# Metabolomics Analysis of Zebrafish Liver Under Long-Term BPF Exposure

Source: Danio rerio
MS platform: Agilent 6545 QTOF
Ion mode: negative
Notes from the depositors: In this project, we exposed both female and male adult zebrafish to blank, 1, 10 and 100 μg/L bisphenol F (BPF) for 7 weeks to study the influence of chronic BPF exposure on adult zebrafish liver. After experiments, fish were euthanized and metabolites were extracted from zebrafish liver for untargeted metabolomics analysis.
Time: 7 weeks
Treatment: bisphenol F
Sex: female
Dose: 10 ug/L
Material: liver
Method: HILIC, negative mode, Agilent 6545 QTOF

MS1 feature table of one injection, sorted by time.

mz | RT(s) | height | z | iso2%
495.0 | 18 | 2.8e2 | - | -
129.0 | 22 | 2.4e2 | - | -
143.1 | 36 | 4.4e2 | - | -
240.9 | 36 | 2.8e2 | - | -
157.1 | 39 | 4.5e2 | - | -
171.1 | 39 | 2.8e2 | - | -
232.9 | 46 | 3.6e2 | - | -
343.1 | 47 | 3.8e2 | - | -
173.0 | 47 | 2.6e2 | - | -
154.9 | 48 | 4.4e2 | - | -
150.0 | 49 | 3.6e2 | - | -
171.1 | 51 | 2.7e2 | - | -
136.0 | 52 | 4.2e2 | - | -
238.1 | 55 | 3.2e2 | - | -
369.3 | 56 | 4.1e2 | - | -
370.0 | 57 | 4.4e2 | - | -
297.2 | 60 | 3.8e2 | - | -
271.2 | 60 | 3.6e2 | - | -
313.1 | 61 | 3.9e2 | - | -
740.5 | 62 | 3.3e2 | - | -
784.5 | 63 | 4.5e2 | - | -
810.5 | 63 | 4.2e2 | - | -
750.5 | 64 | 4.3e2 | - | -
862.5 | 64 | 3.9e2 | - | -
744.6 | 64 | 3.7e2 | - | -
742.5 | 64 | 3.5e2 | - | -
245.0 | 66 | 3.2e2 | - | -
199.1 | 71 | 4.1e2 | - | -
966.0 | 71 | 3.0e2 | - | -
381.2 | 73 | 4.2e2 | - | -
85.0 | 74 | 3.1e2 | - | -
81.0 | 79 | 2.9e2 | - | -
214.0 | 80 | 4.4e2 | - | -
173.1 | 80 | 3.9e2 | - | -
101.1 | 81 | 3.6e2 | - | -
562.9 | 83 | 3.3e2 | - | -
485.1 | 84 | 3.3e2 | - | -
426.8 | 90 | 3.3e2 | - | -
92.0 | 96 | 3.2e2 | - | -
284.3 | 96 | 3.1e2 | - | -
121.0 | 97 | 3.8e2 | - | -
966.0 | 100 | 3.5e2 | - | -
788.5 | 101 | 2.8e2 | - | -
844.6 | 102 | 4.2e2 | - | -
890.5 | 102 | 3.9e2 | - | -
848.6 | 102 | 3.7e2 | - | -
885.5 | 102 | 2.8e2 | - | -
265.1 | 103 | 3.2e2 | - | -
256.2 | 104 | 4.1e2 | - | -
883.5 | 104 | 3.7e2 | - | -
381.2 | 104 | 3.1e2 | - | -
553.3 | 105 | 4.1e2 | - | -
764.5 | 105 | 3.9e2 | - | -
834.5 | 105 | 3.1e2 | - | -
804.6 | 106 | 4.4e2 | - | -
822.6 | 106 | 4.3e2 | - | -
529.3 | 106 | 3.8e2 | - | -
69.0 | 107 | 3.1e2 | - | -
173.0 | 109 | 3.2e2 | - | -
187.0 | 110 | 4.0e2 | - | -
81.0 | 113 | 3.2e2 | - | -
465.3 | 115 | 2.9e2 | - | -
123.9 | 116 | 4.2e2 | - | -
83.0 | 121 | 4.1e2 | - | -
171.1 | 126 | 2.7e2 | - | -
150.0 | 127 | 3.4e2 | - | -
258.9 | 129 | 4.5e2 | - | -
256.2 | 129 | 3.6e2 | - | -
267.0 | 131 | 4.3e2 | - | -
127.0 | 131 | 3.3e2 | - | -
238.1 | 131 | 3.0e2 | - | -
125.9 | 131 | 2.7e2 | - | -
323.1 | 132 | 4.3e2 | - | -
154.9 | 133 | 4.4e2 | - | -
158.0 | 135 | 3.1e2 | - | -
339.2 | 135 | 3.0e2 | - | -
256.2 | 137 | 3.2e2 | - | -
232.9 | 138 | 4.3e2 | - | -
101.0 | 140 | 3.8e2 | - | -
101.0 | 145 | 3.8e2 | - | -
191.0 | 145 | 3.0e2 | - | -
125.9 | 145 | 2.9e2 | - | -
485.1 | 146 | 3.2e2 | - | -
238.1 | 146 | 3.0e2 | - | -
89.0 | 150 | 4.1e2 | - | -
189.0 | 151 | 4.0e2 | - | -
272.9 | 154 | 4.4e2 | - | -
236.0 | 155 | 3.5e2 | - | -
357.1 | 163 | 4.4e2 | - | -
85.0 | 163 | 2.8e2 | - | -
395.0 | 165 | 3.9e2 | - | -
533.2 | 169 | 4.1e2 | - | -
149.0 | 169 | 4.0e2 | - | -
256.2 | 169 | 3.5e2 | - | -
101.0 | 170 | 4.0e2 | - | -
288.1 | 170 | 2.7e2 | - | -
477.2 | 171 | 4.2e2 | - | -
302.1 | 172 | 3.4e2 | - | -
259.1 | 173 | 3.6e2 | - | -
71.0 | 173 | 3.2e2 | - | -
101.0 | 176 | 4.1e2 | - | -
154.9 | 181 | 3.2e2 | - | -
256.2 | 183 | 3.3e2 | - | -
198.0 | 184 | 3.5e2 | - | -
370.0 | 184 | 3.2e2 | - | -
180.0 | 186 | 3.9e2 | - | -
81.0 | 186 | 2.9e2 | - | -
85.0 | 188 | 3.4e2 | - | -
966.0 | 188 | 3.2e2 | - | -
93.0 | 189 | 4.0e2 | - | -
101.1 | 189 | 3.8e2 | - | -
440.1 | 189 | 3.5e2 | - | -
256.2 | 189 | 3.2e2 | - | -
454.2 | 191 | 2.6e2 | - | -
425.0 | 192 | 3.0e2 | - | -
85.0 | 195 | 4.2e2 | - | -
400.1 | 196 | 4.0e2 | - | -
297.2 | 199 | 3.5e2 | - | -
437.2 | 199 | 3.4e2 | - | -
81.0 | 199 | 2.8e2 | - | -
250.1 | 202 | 3.9e2 | - | -
281.0 | 203 | 3.7e2 | - | -
125.9 | 203 | 2.3e2 | - | -
171.0 | 205 | 3.2e2 | - | -
147.0 | 205 | 2.6e2 | - | -
170.0 | 206 | 3.1e2 | - | -
193.1 | 212 | 3.8e2 | - | -
150.0 | 214 | 2.3e2 | - | -
87.0 | 217 | 4.2e2 | - | -
143.1 | 217 | 4.1e2 | - | -
403.9 | 217 | 3.3e2 | - | -
325.2 | 217 | 2.9e2 | - | -
93.0 | 218 | 3.3e2 | - | -
85.0 | 222 | 4.0e2 | - | -
143.1 | 223 | 4.5e2 | - | -
154.1 | 223 | 3.4e2 | - | -
150.0 | 225 | 3.3e2 | - | -
325.2 | 227 | 3.2e2 | - | -
71.0 | 228 | 4.1e2 | - | -
81.0 | 228 | 3.4e2 | - | -
87.0 | 229 | 4.0e2 | - | -
345.0 | 230 | 2.7e2 | - | -
184.1 | 233 | 3.8e2 | - | -
143.1 | 234 | 3.7e2 | - | -
105.9 | 235 | 3.0e2 | - | -
293.2 | 238 | 4.4e2 | - | -
763.5 | 240 | 3.3e2 | - | -
101.1 | 240 | 3.0e2 | - | -
125.9 | 241 | 3.3e2 | - | -
966.0 | 243 | 2.8e2 | - | -
143.1 | 251 | 4.2e2 | - | -
393.1 | 252 | 3.2e2 | - | -
537.7 | 258 | 4.1e2 | - | -
966.0 | 261 | 2.8e2 | - | -
131.1 | 262 | 3.8e2 | - | -
113.0 | 266 | 3.0e2 | - | -
141.0 | 267 | 3.4e2 | - | -
194.9 | 267 | 3.2e2 | - | -
256.1 | 267 | 3.1e2 | - | -
325.0 | 270 | 3.7e2 | - | -
251.0 | 271 | 4.1e2 | - | -
105.9 | 274 | 2.9e2 | - | -
89.0 | 275 | 2.7e2 | - | -
99.0 | 276 | 3.8e2 | - | -
149.0 | 276 | 3.5e2 | - | -
89.0 | 279 | 3.8e2 | - | -
143.1 | 279 | 3.7e2 | - | -
102.1 | 279 | 3.7e2 | - | -
284.0 | 281 | 4.3e2 | - | -
167.9 | 281 | 3.0e2 | - | -
92.0 | 281 | 2.7e2 | - | -
169.9 | 282 | 4.2e2 | - | -
158.0 | 283 | 3.7e2 | - | -
87.0 | 285 | 3.1e2 | - | -
157.1 | 286 | 3.9e2 | - | -
366.1 | 287 | 4.2e2 | - | -
237.1 | 287 | 4.0e2 | - | -
187.0 | 287 | 3.8e2 | - | -
560.9 | 287 | 3.4e2 | - | -
169.1 | 288 | 3.4e2 | - | -
101.0 | 289 | 4.2e2 | - | -
187.1 | 289 | 3.6e2 | - | -
232.9 | 289 | 3.3e2 | - | -
336.9 | 289 | 2.8e2 | - | -
229.1 | 290 | 3.1e2 | - | -
157.1 | 294 | 3.7e2 | - | -
165.0 | 295 | 4.3e2 | - | -
136.9 | 295 | 3.2e2 | - | -
75.0 | 297 | 2.8e2 | - | -
136.9 | 298 | 4.2e2 | - | -
81.0 | 298 | 3.8e2 | - | -
143.1 | 302 | 4.0e2 | - | -
163.0 | 303 | 3.5e2 | - | -
309.0 | 304 | 3.3e2 | - | -
85.0 | 307 | 3.8e2 | - | -
81.0 | 307 | 3.1e2 | - | -
272.9 | 308 | 2.6e2 | - | -
336.9 | 309 | 3.0e2 | - | -
157.1 | 310 | 3.4e2 | - | -
161.0 | 311 | 3.2e2 | - | -
